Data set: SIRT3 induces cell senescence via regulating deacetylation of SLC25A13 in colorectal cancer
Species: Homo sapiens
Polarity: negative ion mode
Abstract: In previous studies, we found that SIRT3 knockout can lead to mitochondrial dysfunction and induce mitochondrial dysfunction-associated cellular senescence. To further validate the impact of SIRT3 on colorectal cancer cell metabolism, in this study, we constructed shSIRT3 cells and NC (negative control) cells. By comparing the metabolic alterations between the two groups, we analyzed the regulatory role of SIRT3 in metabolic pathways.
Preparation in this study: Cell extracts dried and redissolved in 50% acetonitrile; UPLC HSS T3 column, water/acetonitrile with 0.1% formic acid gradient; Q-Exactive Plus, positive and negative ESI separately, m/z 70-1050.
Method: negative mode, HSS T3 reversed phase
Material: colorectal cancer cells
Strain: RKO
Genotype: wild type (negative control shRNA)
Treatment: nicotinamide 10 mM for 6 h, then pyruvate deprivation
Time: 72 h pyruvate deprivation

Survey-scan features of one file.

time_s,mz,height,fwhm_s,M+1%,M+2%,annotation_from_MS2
61,199.0360,8.8e6,5,7,-,
61,115.0017,4.4e6,6,-,-,
61,124.9990,4.0e6,3,-,-,
61,204.0029,3.0e6,5,-,-,
61,252.9717,2.1e6,5,-,-,
61,190.9712,2.1e6,5,-,-,
63,92.9261,4.8e7,8,-,-,
63,272.8413,5.4e6,12,-,-,
64,336.8859,5.3e6,12,-,-,
65,206.9660,3.0e6,12,-,-,
65,304.9431,2.5e6,12,-,-,
67,184.9839,1.7e7,12,4,-,
67,92.9261,3.1e7,6,-,-,
67,201.8004,6.9e6,26,-,-,
69,197.8063,6.4e7,27,2,50,
69,195.8093,4.9e7,27,2,1,
69,78.9572,2.6e7,5,-,-,
69,193.8139,3.0e6,27,-,-,
71,96.9677,4.7e7,7,-,-,
72,78.9572,2.0e7,8,-,-,
76,96.9677,3.0e7,4,-,-,
77,92.9261,1.3e7,6,-,-,
78,133.0123,1.1e7,4,-,-,
79,102.9549,2.4e6,9,-,-,
81,133.0123,1.4e7,5,5,1,
82,207.8351,2.9e6,20,-,-,
82,205.8381,2.8e6,21,-,-,
83,102.9549,2.4e6,5,-,-,
84,146.9811,5.3e6,4,-,-,
84,210.9998,4.0e6,9,6,-,
84,322.0431,3.1e6,9,11,-,
85,89.0225,1.3e8,4,-,-,
85,146.0440,8.5e6,8,-,-,
86,112.9837,8.7e7,11,2,-,
86,360.9692,2.3e6,33,-,-,
86,96.9582,2.2e6,13,-,-,
87,111.0181,1.4e7,9,-,-,
88,146.0440,1.1e7,5,7,-,
89,338.9872,1.2e7,33,7,2,
89,146.9811,7.6e6,8,-,-,
89,213.8877,4.5e6,17,3,-,
89,148.9782,2.6e6,8,-,-,
91,208.9817,3.1e6,20,-,-,
92,215.8847,2.6e6,17,-,-,
94,308.9769,2.2e6,38,-,-,
95,186.9996,3.2e6,21,5,-,
95,134.0453,2.4e6,5,4,-,
98,128.0334,4.9e6,35,-,-,
98,90.0258,1.5e7,17,-,-,
98,157.0100,5.8e6,22,-,-,
99,201.0364,1.7e7,18,-,-,
99,199.0361,7.1e6,16,6,-,
99,231.9661,6.2e6,14,5,-,
99,134.0453,3.2e6,11,-,-,
100,89.0225,4.7e8,6,0,1,
100,187.0402,2.1e6,10,-,-,
101,87.0069,6.0e6,193,4,2,
102,240.0724,9.7e6,9,9,-,
103,150.0403,5.7e7,11,6,-,
103,186.0171,8.5e6,11,7,33,
104,191.0180,3.3e6,12,9,-,
104,133.0139,3.0e6,9,-,-,
105,96.9582,3.8e6,27,-,-,
108,148.0419,6.7e6,9,6,-,
110,111.0181,5.6e7,13,5,2,
110,323.0271,2.7e7,19,10,2,
114,197.8063,1.6e7,29,-,-,
114,199.8033,7.2e6,30,3,-,
115,89.0225,7.8e7,15,3,-,
117,243.0609,1.8e7,16,10,1,Pseudouridine; C9H12N2O6 [M-H]-
117,195.8092,1.2e7,30,-,-,
120,88.9861,1.5e7,5,-,-,
121,96.9582,3.3e6,23,-,-,
122,90.0258,2.3e6,25,-,-,
124,306.0752,6.3e6,13,12,1,
125,88.9861,1.5e7,11,-,-,
126,231.0608,2.2e6,12,11,-,
128,135.0293,3.6e6,4,-,-,
131,89.0225,5.4e7,14,-,-,
131,207.8351,2.4e6,30,-,-,
131,205.8381,2.4e6,29,-,-,
137,135.0293,9.4e7,5,-,-,
138,346.0542,1.2e7,18,12,2,
139,96.9677,5.4e6,11,-,-,
139,92.0235,2.3e6,7,-,-,
140,89.0225,4.5e7,11,-,-,
142,135.0293,1.2e8,5,5,-,
143,191.0180,4.7e6,12,7,-,
145,78.9571,2.2e6,20,-,-,
147,136.0263,2.2e6,12,-,-,
149,92.0235,3.5e6,10,7,-,
150,135.0293,1.7e8,8,-,-,
154,288.8756,5.8e6,21,5,95,
155,135.0293,1.9e8,10,5,-,
155,128.0334,7.1e7,16,6,1,
155,88.9861,1.8e7,13,-,-,
155,264.0726,9.6e6,11,11,-,
155,92.0235,4.2e6,14,-,-,
155,196.0210,2.8e6,19,-,-,
155,185.9922,2.1e6,20,-,-,
